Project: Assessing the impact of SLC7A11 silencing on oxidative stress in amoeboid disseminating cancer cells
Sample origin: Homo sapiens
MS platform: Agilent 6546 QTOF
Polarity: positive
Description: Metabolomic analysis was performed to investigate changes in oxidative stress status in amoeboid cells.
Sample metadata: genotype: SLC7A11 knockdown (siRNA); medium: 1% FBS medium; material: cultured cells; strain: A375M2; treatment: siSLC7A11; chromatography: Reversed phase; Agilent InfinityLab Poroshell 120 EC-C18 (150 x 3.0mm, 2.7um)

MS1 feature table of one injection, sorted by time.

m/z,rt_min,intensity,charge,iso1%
365.264,18.77,5.9e3,-,-
761.581,18.77,5.5e3,-,-
651.424,18.78,9.3e3,1,41
299.217,18.78,7.2e3,-,-
544.335,18.78,4.9e3,-,-
526.312,18.78,4.7e3,-,-
343.243,18.80,1.2e4,1,28
566.318,18.80,6.0e3,-,-
504.303,18.80,5.8e3,1,37
511.248,18.82,5.3e3,-,-
381.144,18.83,1.2e4,1,30
333.313,18.83,7.1e3,1,34
895.495,18.83,4.6e3,1,81
261.086,18.83,4.6e3,-,-
897.524,18.85,1.9e4,1,49
247.071,18.85,1.8e4,1,16
607.398,18.85,1.2e4,1,36
381.087,18.85,1.1e4,1,22
105.033,18.85,8.0e3,-,-
343.131,18.85,7.5e3,1,34
399.097,18.85,7.4e3,-,-
755.386,18.85,7.1e3,1,64
602.443,18.85,6.6e3,-,-
913.509,18.85,4.6e3,-,-
222.147,18.85,4.5e3,-,-
397.139,18.88,9.0e3,-,-
581.252,18.88,8.6e3,1,26
563.372,18.90,1.7e4,1,29
757.402,18.90,1.1e4,1,41
558.416,18.90,6.4e3,-,-
487.224,18.90,4.9e3,-,-
542.318,18.90,4.7e3,1,56
928.729,18.92,5.4e3,-,-
481.400,18.93,6.6e3,1,41
556.397,18.93,5.1e3,-,-
830.565,18.93,4.7e3,-,-
576.266,18.95,2.3e4,1,39
554.284,18.95,2.1e4,1,37
761.389,18.95,2.1e4,1,62
519.347,18.95,2.1e4,-,-
598.247,18.95,1.2e4,1,38
547.248,18.95,8.4e3,-,-
369.382,18.95,8.3e3,-,-
119.085,18.95,8.2e3,-,-
514.391,18.95,7.8e3,-,-
387.088,18.95,5.5e3,-,-
433.180,18.95,5.4e3,-,-
901.510,18.95,4.9e3,-,-
569.379,18.97,6.8e3,1,30
268.298,18.98,2.0e4,-,-
347.180,18.98,1.4e4,1,14
504.277,19.00,7.1e3,-,-
251.124,19.00,6.0e3,-,-
498.304,19.00,5.8e3,-,-
560.468,19.00,5.7e3,-,-
470.366,19.02,9.1e3,1,37
435.169,19.02,5.5e3,-,-
533.410,19.02,4.7e3,-,-
589.249,19.02,4.6e3,-,-
457.152,19.03,9.5e3,-,-
337.118,19.03,5.9e3,-,-
329.169,19.03,4.6e3,-,-
556.454,19.05,1.2e4,1,39
437.211,19.05,6.4e3,-,-
377.263,19.05,4.7e3,-,-
311.293,19.07,1.4e4,-,-
435.210,19.07,1.2e4,-,-
426.340,19.07,9.5e3,-,-
428.371,19.07,6.7e3,-,-
409.234,19.08,6.0e3,-,-
291.192,19.10,5.6e3,-,-
659.255,19.10,5.2e3,-,-
354.407,19.12,2.3e4,-,-
365.286,19.12,7.9e3,-,-
472.228,19.12,4.9e3,-,-
200.200,19.12,4.8e3,-,-
382.314,19.13,8.8e3,-,-
241.175,19.13,8.3e3,-,-
539.316,19.13,6.5e3,-,-
321.261,19.13,6.2e3,-,-
255.191,19.13,6.2e3,-,-
388.358,19.13,4.6e3,-,-
513.339,19.13,4.6e3,-,-
574.248,19.15,2.2e4,1,37
389.267,19.15,1.2e4,1,37
343.257,19.15,8.7e3,-,-
642.235,19.15,5.0e3,-,-
397.139,19.15,4.5e3,-,-
439.227,19.18,1.4e4,1,29
1070.788,19.18,7.1e3,-,-
232.111,19.18,5.7e3,-,-
351.175,19.20,1.7e4,1,24
618.312,19.20,1.0e4,1,46
596.331,19.20,7.8e3,1,41
400.392,19.20,6.9e3,-,-
650.433,19.20,4.8e3,-,-
592.334,19.23,6.7e3,-,-
621.415,19.23,4.8e3,1,49
319.222,19.27,2.0e4,1,18
556.385,19.27,9.3e3,-,-
465.243,19.27,8.5e3,-,-
1052.862,19.27,7.1e3,-,-
363.175,19.27,5.2e3,-,-
353.191,19.27,4.7e3,-,-
497.219,19.28,9.6e3,1,42
409.218,19.28,5.1e3,-,-
672.416,19.28,5.0e3,-,-
451.227,19.30,1.9e4,-,-
444.402,19.30,5.7e3,-,-
843.363,19.30,5.6e3,1,61
345.165,19.32,2.1e4,1,26
245.152,19.32,6.8e3,-,-
717.429,19.32,5.7e3,1,60
571.353,19.32,5.2e3,-,-
537.355,19.32,5.0e3,-,-
381.143,19.33,7.7e3,1,32
556.397,19.33,7.3e3,-,-
837.340,19.33,5.9e3,-,-
273.147,19.35,2.0e4,-,-
213.126,19.35,1.9e4,-,-
243.134,19.35,1.2e4,-,-
185.131,19.35,7.1e3,-,-
157.100,19.35,5.6e3,-,-
214.129,19.35,5.3e3,-,-
533.412,19.35,4.7e3,-,-
209.095,19.37,2.1e4,-,-
533.363,19.37,7.1e3,-,-
741.409,19.37,5.1e3,1,71
577.388,19.38,5.4e3,1,40
373.213,19.38,4.6e3,-,-
143.084,19.40,1.3e4,-,-
305.172,19.40,1.3e4,-,-
541.400,19.40,6.2e3,-,-
793.314,19.40,6.2e3,-,-
321.238,19.40,5.5e3,-,-
315.155,19.40,5.1e3,-,-
1055.819,19.40,5.0e3,-,-
530.318,19.40,4.9e3,-,-
504.303,19.42,1.3e4,1,39
569.384,19.42,9.0e3,-,-
489.336,19.42,7.6e3,-,-
343.129,19.42,5.8e3,-,-
231.137,19.42,5.5e3,-,-
389.393,19.43,1.6e4,-,-
199.110,19.43,1.6e4,-,-
227.105,19.43,1.1e4,-,-
128.061,19.43,7.5e3,-,-
677.367,19.43,6.5e3,-,-
435.196,19.43,5.8e3,-,-
259.130,19.43,5.4e3,-,-
291.192,19.43,5.2e3,-,-
219.173,19.43,4.8e3,-,-
526.285,19.45,6.7e3,-,-
589.248,19.45,6.6e3,-,-
413.191,19.45,6.1e3,-,-
633.345,19.45,5.7e3,-,-
521.202,19.45,5.0e3,-,-
171.116,19.45,4.8e3,-,-
482.321,19.47,1.3e4,1,30
584.483,19.47,1.2e4,1,37
445.311,19.47,1.1e4,1,35
600.263,19.47,1.1e4,-,-
326.389,19.47,6.8e3,-,-
795.540,19.47,4.8e3,-,-
354.337,19.47,4.5e3,-,-
594.313,19.48,1.5e4,1,36
564.334,19.48,1.1e4,-,-
415.281,19.48,8.8e3,-,-
415.206,19.48,8.8e3,1,25
572.331,19.50,1.3e4,1,39
495.297,19.50,9.9e3,-,-
419.201,19.50,8.5e3,-,-
477.206,19.50,6.7e3,-,-
550.625,19.50,5.1e3,-,-
401.285,19.52,1.3e4,1,32
189.127,19.52,1.2e4,-,-
721.500,19.52,6.1e3,-,-
249.183,19.53,1.9e4,1,20
493.238,19.53,1.9e4,1,29
1051.859,19.53,1.0e4,1,75
352.244,19.55,2.2e4,1,23
866.646,19.55,6.2e3,1,66
562.317,19.55,5.7e3,-,-
270.241,19.57,6.4e3,-,-
621.377,19.57,6.0e3,-,-
837.341,19.57,4.5e3,-,-
457.274,19.58,8.0e3,-,-
318.238,19.58,7.1e3,-,-
693.311,19.58,4.7e3,-,-
677.476,19.60,7.0e3,-,-
885.569,19.60,6.3e3,-,-
357.259,19.62,1.3e4,-,-
577.201,19.62,6.8e3,-,-
556.272,19.62,6.0e3,-,-
704.573,19.62,5.3e3,-,-
235.131,19.63,2.0e4,1,23
277.178,19.63,1.8e4,1,30
575.331,19.63,1.1e4,-,-
179.106,19.63,1.1e4,-,-
322.236,19.63,1.0e4,-,-
